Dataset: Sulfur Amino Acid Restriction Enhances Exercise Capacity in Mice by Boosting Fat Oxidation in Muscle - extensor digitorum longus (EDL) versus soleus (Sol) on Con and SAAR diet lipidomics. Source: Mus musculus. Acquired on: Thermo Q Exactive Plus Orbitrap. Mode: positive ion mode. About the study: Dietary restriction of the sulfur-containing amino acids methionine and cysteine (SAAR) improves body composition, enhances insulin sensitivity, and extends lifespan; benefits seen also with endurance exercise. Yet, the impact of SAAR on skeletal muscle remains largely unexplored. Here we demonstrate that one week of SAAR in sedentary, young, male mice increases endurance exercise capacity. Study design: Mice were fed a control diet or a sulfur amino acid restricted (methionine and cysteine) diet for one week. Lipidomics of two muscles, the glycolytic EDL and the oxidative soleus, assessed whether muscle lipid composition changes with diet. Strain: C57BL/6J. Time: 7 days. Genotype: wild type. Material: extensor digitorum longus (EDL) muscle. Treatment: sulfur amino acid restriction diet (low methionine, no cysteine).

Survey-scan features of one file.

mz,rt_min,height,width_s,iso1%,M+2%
812.523,13.63,2.9e5,7,53,-
770.569,13.63,2.9e5,13,51,-
798.744,13.63,2.1e5,14,56,-
750.506,13.63,1.0e5,7,-,-
560.394,13.63,6.1e4,11,-,-
484.384,13.63,6.0e4,27,-,-
431.242,13.63,4.8e4,8,-,-
725.396,13.65,1.3e5,118,-,-
437.446,13.65,8.6e4,27,-,-
471.213,13.65,7.9e4,30,-,-
722.505,13.65,7.6e4,22,-,-
531.271,13.65,6.6e4,202,-,-
654.259,13.65,5.7e4,6,-,-
864.266,13.68,2.8e5,8,71,70
981.859,13.68,1.8e5,20,64,-
772.692,13.68,1.4e5,15,-,-
750.558,13.68,1.3e5,34,63,-
516.426,13.68,1.3e5,11,-,-
632.277,13.68,1.1e5,7,-,-
269.099,13.68,6.6e4,32,-,-
344.315,13.68,4.9e4,17,-,-
829.757,13.68,4.3e4,13,-,-
418.279,13.70,6.3e4,16,-,-
817.756,13.70,5.9e4,10,-,-
792.736,13.70,5.3e4,24,-,-
765.526,13.72,1.8e5,15,-,-
669.334,13.72,1.4e5,99,-,-
651.567,13.72,1.3e5,10,58,-
694.459,13.72,1.0e5,10,-,-
830.770,13.72,9.0e4,25,-,-
266.284,13.72,5.9e4,25,-,-
411.365,13.72,5.8e4,24,-,-
313.273,13.72,5.7e4,8,-,-
721.584,13.72,5.0e4,10,-,-
800.760,13.75,2.1e5,6,60,-
856.585,13.75,1.9e5,14,69,-
812.758,13.75,1.5e5,8,73,-
427.378,13.75,9.5e4,14,-,-
715.661,13.75,8.9e4,7,-,-
792.710,13.75,8.4e4,23,-,-
